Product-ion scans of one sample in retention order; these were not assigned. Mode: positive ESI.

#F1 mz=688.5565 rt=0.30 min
* 73.031 : 174
* 87.045 : 162
* 89.062 : 558
* 124.081 : 206
* 133.086 : 1000
* 156.102 : 157
* 177.112 : 686
* 199.125 : 157
* 221.138 : 381
* 267.172 : 380

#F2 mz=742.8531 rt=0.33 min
* 87.046 : 170
* 89.061 : 626
* 133.086 : 1000
* 177.112 : 761
* 221.139 : 345
* 265.165 : 203
* 267.170 : 427
* 309.191 : 167
* 397.245 : 174
* 740.467 : 170

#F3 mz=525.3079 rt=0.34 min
* 87.048 : 68
* 89.062 : 119
* 103.040 : 128
* 133.086 : 180
* 147.066 : 96
* 177.112 : 97
* 235.121 : 68
* 346.696 : 59
* 516.795 : 323
* 525.306 : 1000

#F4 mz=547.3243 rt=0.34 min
* 87.046 : 69
* 89.062 : 104
* 103.040 : 106
* 133.086 : 161
* 177.112 : 140
* 221.137 : 54
* 235.116 : 45
* 538.810 : 225
* 541.320 : 73
* 547.320 : 1000

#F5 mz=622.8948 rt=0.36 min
* 89.061 : 428
* 133.085 : 705
* 177.113 : 486
* 221.138 : 206
* 267.170 : 192
* 605.346 : 330
* 614.384 : 236
* 617.047 : 227
* 620.058 : 187
* 622.896 : 1000

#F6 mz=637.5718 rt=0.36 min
* 87.045 : 195
* 89.061 : 606
* 133.086 : 1000
* 177.113 : 698
* 221.138 : 196
* 267.175 : 284
* 620.315 : 348
* 620.363 : 222
* 628.880 : 215
* 637.573 : 439

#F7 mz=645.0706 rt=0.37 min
* 87.047 : 128
* 89.062 : 519
* 133.086 : 713
* 177.112 : 520
* 221.140 : 238
* 265.165 : 142
* 267.170 : 237
* 636.398 : 280
* 639.396 : 202
* 645.072 : 1000

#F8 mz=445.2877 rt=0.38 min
* 89.061 : 322
* 133.086 : 449
* 155.099 : 68
* 177.112 : 275
* 199.125 : 106
* 221.140 : 154
* 243.153 : 119
* 428.263 : 554
* 436.774 : 1000
* 445.289 : 996

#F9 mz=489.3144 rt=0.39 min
* 89.061 : 438
* 133.086 : 390
* 177.110 : 235
* 221.140 : 198
* 309.191 : 99
* 325.022 : 150
* 448.202 : 93
* 472.289 : 406
* 480.801 : 914
* 489.315 : 1000

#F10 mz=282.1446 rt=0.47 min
* 180.064 : 128
* 180.136 : 128
* 180.983 : 128
* 181.074 : 256
* 196.116 : 133
* 212.130 : 277
* 222.112 : 213
* 247.130 : 299
* 264.181 : 581
* 282.146 : 1000

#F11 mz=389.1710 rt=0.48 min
* 114.948 : 17
* 116.968 : 326
* 134.978 : 43
* 152.989 : 28
* 153.141 : 21
* 195.036 : 1000
* 237.083 : 25
* 329.012 : 17
* 371.055 : 142
* 372.233 : 49

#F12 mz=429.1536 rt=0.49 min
* 116.969 : 48
* 193.023 : 26
* 195.030 : 37
* 217.133 : 70
* 234.992 : 222
* 235.062 : 29
* 235.141 : 24
* 369.200 : 54
* 371.058 : 46
* 429.155 : 1000

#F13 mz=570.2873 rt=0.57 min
* 116.969 : 119
* 134.978 : 26
* 152.990 : 16
* 195.036 : 1000
* 376.259 : 21
* 570.289 : 664

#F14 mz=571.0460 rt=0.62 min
* 57.075 : 57
* 87.045 : 86
* 89.061 : 90
* 116.969 : 78
* 133.085 : 134
* 177.111 : 107
* 195.036 : 345
* 565.369 : 209
* 565.392 : 137
* 571.046 : 1000

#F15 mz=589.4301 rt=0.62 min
* 154.122 : 239
* 195.035 : 26
* 196.169 : 89
* 214.181 : 1000
* 376.260 : 556
* 395.073 : 90
* 529.280 : 34
* 571.412 : 131
* 585.116 : 36
* 589.435 : 731

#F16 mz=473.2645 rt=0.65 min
* 59.063 : 324
* 195.037 : 55
* 209.129 : 148
* 275.176 : 152
* 292.203 : 184
* 293.187 : 140
* 302.187 : 260
* 376.261 : 486
* 413.160 : 47
* 473.264 : 1000

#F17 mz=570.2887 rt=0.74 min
* 116.969 : 132
* 134.979 : 31
* 195.036 : 1000
* 376.256 : 20
* 517.312 : 20
* 517.339 : 13
* 535.330 : 23
* 553.349 : 10
* 570.289 : 830

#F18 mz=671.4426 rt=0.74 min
* 133.087 : 42
* 195.037 : 41
* 277.217 : 56
* 333.176 : 21
* 351.190 : 26
* 567.180 : 60
* 606.870 : 21
* 653.378 : 58
* 662.931 : 143
* 671.444 : 1000

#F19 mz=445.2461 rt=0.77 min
* 59.064 : 308
* 59.082 : 59
* 147.063 : 31
* 445.244 : 1000

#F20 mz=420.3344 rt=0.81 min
* 133.086 : 92
* 135.116 : 291
* 151.098 : 189
* 191.180 : 342
* 195.123 : 681
* 195.138 : 107
* 253.214 : 95
* 385.291 : 78
* 402.236 : 125
* 420.330 : 1000

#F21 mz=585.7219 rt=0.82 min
* 89.062 : 84
* 133.085 : 138
* 177.111 : 108
* 221.138 : 70
* 233.186 : 60
* 277.214 : 62
* 541.386 : 42
* 578.233 : 73
* 580.044 : 335
* 585.723 : 1000

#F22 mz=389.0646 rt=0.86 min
* 116.969 : 321
* 134.979 : 47
* 152.987 : 21
* 195.036 : 1000
* 329.010 : 18
* 371.054 : 174
* 389.064 : 44

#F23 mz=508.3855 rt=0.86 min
* 163.011 : 55
* 195.039 : 45
* 195.053 : 45
* 283.175 : 55
* 337.025 : 294
* 393.085 : 305
* 393.110 : 86
* 449.148 : 1000
* 491.198 : 336
* 508.386 : 286

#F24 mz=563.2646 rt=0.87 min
* 59.063 : 194
* 116.967 : 29
* 195.036 : 106
* 329.016 : 11
* 337.015 : 16
* 369.042 : 28
* 393.088 : 12
* 460.142 : 13
* 503.180 : 20
* 563.265 : 1000

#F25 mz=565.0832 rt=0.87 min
* 116.968 : 30
* 134.980 : 11
* 195.036 : 242
* 268.956 : 26
* 294.993 : 15
* 310.999 : 44
* 329.010 : 103
* 353.043 : 48
* 371.053 : 1000
* 565.087 : 36

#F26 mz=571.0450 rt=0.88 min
* 57.073 : 77
* 89.063 : 107
* 133.087 : 146
* 177.112 : 168
* 199.122 : 72
* 221.143 : 113
* 233.191 : 78
* 277.220 : 267
* 565.369 : 427
* 571.047 : 1000

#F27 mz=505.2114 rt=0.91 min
* 163.019 : 31
* 217.016 : 143
* 311.239 : 86
* 337.028 : 246
* 337.051 : 179
* 393.086 : 1000
* 449.143 : 811

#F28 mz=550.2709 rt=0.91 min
* 195.034 : 18
* 221.084 : 10
* 260.992 : 27
* 337.024 : 25
* 393.086 : 158
* 393.120 : 40
* 449.148 : 277
* 494.213 : 333
* 532.145 : 16
* 550.270 : 1000

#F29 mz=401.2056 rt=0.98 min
* 59.065 : 1000
* 239.135 : 115
* 240.129 : 176
* 257.138 : 140
* 289.068 : 216
* 299.162 : 114
* 300.153 : 189
* 341.099 : 186
* 341.125 : 121
* 341.197 : 121

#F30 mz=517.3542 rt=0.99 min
* 133.088 : 116
* 175.105 : 112
* 337.024 : 163
* 393.124 : 88
* 397.117 : 387
* 449.150 : 457
* 482.364 : 93
* 500.373 : 85
* 508.836 : 277
* 517.359 : 1000

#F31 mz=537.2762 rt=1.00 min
* 116.967 : 76
* 195.037 : 1000
* 282.056 : 30
* 343.221 : 67
* 343.241 : 22
* 394.091 : 39
* 450.162 : 78
* 477.235 : 19
* 481.173 : 118
* 537.284 : 156

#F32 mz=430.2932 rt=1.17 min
* 56.052 : 91
* 150.058 : 153
* 166.053 : 446
* 320.291 : 195
* 333.300 : 373
* 366.302 : 1000
* 366.330 : 83
* 395.256 : 83
* 398.279 : 83
* 412.293 : 457

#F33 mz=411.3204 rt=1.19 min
* 129.068 : 57
* 130.049 : 93
* 147.077 : 48
* 149.023 : 39
* 150.027 : 70
* 217.018 : 1000
* 393.263 : 81
* 394.230 : 64
* 394.291 : 41
* 411.318 : 371

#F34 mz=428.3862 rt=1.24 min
* 59.065 : 253
* 59.073 : 57
* 70.071 : 166
* 116.970 : 188
* 195.035 : 1000
* 257.226 : 119
* 368.236 : 190
* 410.323 : 151
* 428.383 : 352

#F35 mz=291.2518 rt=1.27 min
* 67.060 : 365
* 147.116 : 608
* 165.061 : 430
* 203.139 : 635
* 203.183 : 635
* 217.159 : 657
* 227.106 : 504
* 249.181 : 352
* 273.223 : 1000
* 274.185 : 553

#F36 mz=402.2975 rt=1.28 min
* 120.082 : 559
* 166.087 : 768
* 207.034 : 95
* 257.004 : 119
* 272.154 : 41
* 273.154 : 156
* 342.190 : 61
* 384.333 : 129
* 385.282 : 89
* 402.301 : 1000

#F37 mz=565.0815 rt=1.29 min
* 116.972 : 43
* 195.037 : 250
* 252.956 : 27
* 268.951 : 56
* 311.001 : 62
* 329.008 : 198
* 353.044 : 44
* 371.055 : 1000
* 565.085 : 136

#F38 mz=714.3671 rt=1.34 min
* 104.110 : 49
* 184.072 : 94
* 502.326 : 119
* 520.338 : 1000
* 520.379 : 50
* 653.154 : 23
* 714.360 : 191

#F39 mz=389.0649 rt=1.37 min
* 116.969 : 348
* 134.979 : 47
* 152.988 : 26
* 195.036 : 1000
* 207.032 : 71
* 223.063 : 69
* 281.052 : 68
* 297.082 : 28
* 371.055 : 166
* 389.067 : 52

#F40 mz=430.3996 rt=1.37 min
* 59.065 : 903
* 120.080 : 50
* 166.085 : 73
* 167.091 : 111
* 195.037 : 64
* 370.145 : 110
* 395.307 : 205
* 412.332 : 140
* 413.334 : 47
* 430.399 : 1000

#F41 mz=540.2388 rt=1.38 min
* 192.956 : 38
* 343.199 : 128
* 411.076 : 41
* 479.187 : 1000
* 497.214 : 121
* 540.240 : 236

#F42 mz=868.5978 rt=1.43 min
* 305.246 : 28
* 568.224 : 17
* 806.403 : 30
* 807.340 : 18
* 832.428 : 25
* 850.411 : 33
* 850.526 : 66
* 851.556 : 42
* 851.603 : 17
* 868.598 : 1000

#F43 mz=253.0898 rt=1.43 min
* 59.064 : 419
* 88.937 : 18
* 92.934 : 12
* 114.952 : 26
* 116.969 : 797
* 134.979 : 71
* 152.988 : 28
* 177.027 : 14
* 195.037 : 1000
* 253.091 : 72

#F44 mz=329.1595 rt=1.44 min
* 129.017 : 390
* 139.006 : 207
* 157.011 : 145
* 157.064 : 175
* 171.086 : 144
* 185.079 : 299
* 187.111 : 1000
* 213.127 : 160
* 217.032 : 206
* 269.190 : 327

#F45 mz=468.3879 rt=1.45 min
* 274.271 : 1000
* 274.294 : 110
* 283.170 : 136
* 317.184 : 79
* 383.140 : 173
* 427.020 : 122
* 427.242 : 137
* 445.234 : 93
* 451.359 : 188
* 468.386 : 583

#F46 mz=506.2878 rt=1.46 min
* 59.059 : 26
* 81.070 : 10
* 175.144 : 60
* 184.072 : 31
* 195.034 : 47
* 365.269 : 1000
* 446.209 : 24
* 446.228 : 84
* 489.228 : 100
* 506.294 : 648

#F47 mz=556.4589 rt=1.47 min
* 214.145 : 114
* 275.193 : 119
* 282.279 : 139
* 296.296 : 73
* 415.283 : 1000
* 496.376 : 207
* 515.333 : 96
* 538.390 : 71
* 539.355 : 83
* 539.414 : 96

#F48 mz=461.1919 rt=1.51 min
* 59.062 : 55
* 148.891 : 146
* 195.038 : 33
* 232.984 : 410
* 233.005 : 91
* 251.010 : 76
* 357.191 : 135
* 461.192 : 1000

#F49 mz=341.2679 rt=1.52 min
* 109.100 : 33
* 129.055 : 36
* 149.129 : 13
* 153.129 : 13
* 175.152 : 56
* 281.242 : 141
* 285.172 : 18
* 323.298 : 19
* 341.267 : 1000

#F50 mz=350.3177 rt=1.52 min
* 118.087 : 88
* 119.091 : 45
* 162.118 : 39
* 266.162 : 50
* 267.163 : 79
* 268.165 : 208
* 286.176 : 117
* 309.180 : 36
* 333.278 : 131
* 350.319 : 1000

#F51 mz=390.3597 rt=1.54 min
* 116.968 : 172
* 117.972 : 56
* 195.035 : 278
* 196.040 : 260
* 267.166 : 96
* 346.343 : 70
* 349.162 : 46
* 372.054 : 110
* 372.294 : 57
* 390.359 : 1000

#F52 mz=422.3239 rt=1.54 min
* 187.087 : 40
* 195.040 : 41
* 302.204 : 85
* 302.218 : 51
* 363.250 : 672
* 387.265 : 38
* 390.296 : 77
* 404.282 : 59
* 404.312 : 39
* 422.321 : 1000

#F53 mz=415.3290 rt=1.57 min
* 104.056 : 318
* 133.033 : 408
* 150.058 : 1000
* 151.060 : 439
* 271.159 : 291
* 272.159 : 469
* 272.182 : 240
* 367.311 : 435
* 394.760 : 434
* 398.300 : 944

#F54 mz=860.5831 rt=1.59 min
* 267.174 : 24
* 283.177 : 233
* 327.205 : 34
* 505.316 : 187
* 518.336 : 43
* 561.390 : 36
* 605.414 : 52
* 843.558 : 373
* 857.904 : 28
* 860.583 : 1000

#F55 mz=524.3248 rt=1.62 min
* 87.100 : 55
* 125.000 : 57
* 184.073 : 1000
* 185.079 : 136
* 186.078 : 126
* 339.294 : 104
* 465.254 : 37
* 478.334 : 37
* 483.171 : 75
* 524.332 : 628

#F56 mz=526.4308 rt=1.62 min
* 89.063 : 106
* 133.088 : 152
* 185.074 : 223
* 272.253 : 143
* 315.299 : 80
* 467.260 : 344
* 508.395 : 102
* 509.399 : 187
* 524.678 : 103
* 526.430 : 1000

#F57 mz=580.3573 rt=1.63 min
* 104.110 : 17
* 184.073 : 589
* 245.145 : 18
* 293.177 : 17
* 504.342 : 38
* 520.270 : 21
* 520.331 : 52
* 522.357 : 776
* 527.334 : 26
* 580.361 : 1000

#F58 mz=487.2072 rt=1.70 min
* 146.872 : 49
* 148.889 : 49
* 232.984 : 381
* 250.997 : 32
* 291.162 : 34
* 293.180 : 34
* 324.906 : 92
* 427.012 : 239
* 427.044 : 30
* 487.207 : 1000

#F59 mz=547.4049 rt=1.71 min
* 148.889 : 28
* 184.073 : 30
* 232.981 : 162
* 250.991 : 26
* 293.179 : 536
* 311.189 : 27
* 427.010 : 43
* 487.121 : 33
* 487.208 : 1000
* 547.402 : 324

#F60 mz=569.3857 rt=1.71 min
* 314.987 : 70
* 375.241 : 20
* 375.294 : 31
* 487.208 : 23
* 507.219 : 61
* 508.217 : 189
* 509.190 : 192
* 509.226 : 22
* 510.282 : 24
* 569.385 : 1000

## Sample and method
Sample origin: Rattus norvegicus
Method: QTOF positive mode
Material: mammary gland fat pad
Title: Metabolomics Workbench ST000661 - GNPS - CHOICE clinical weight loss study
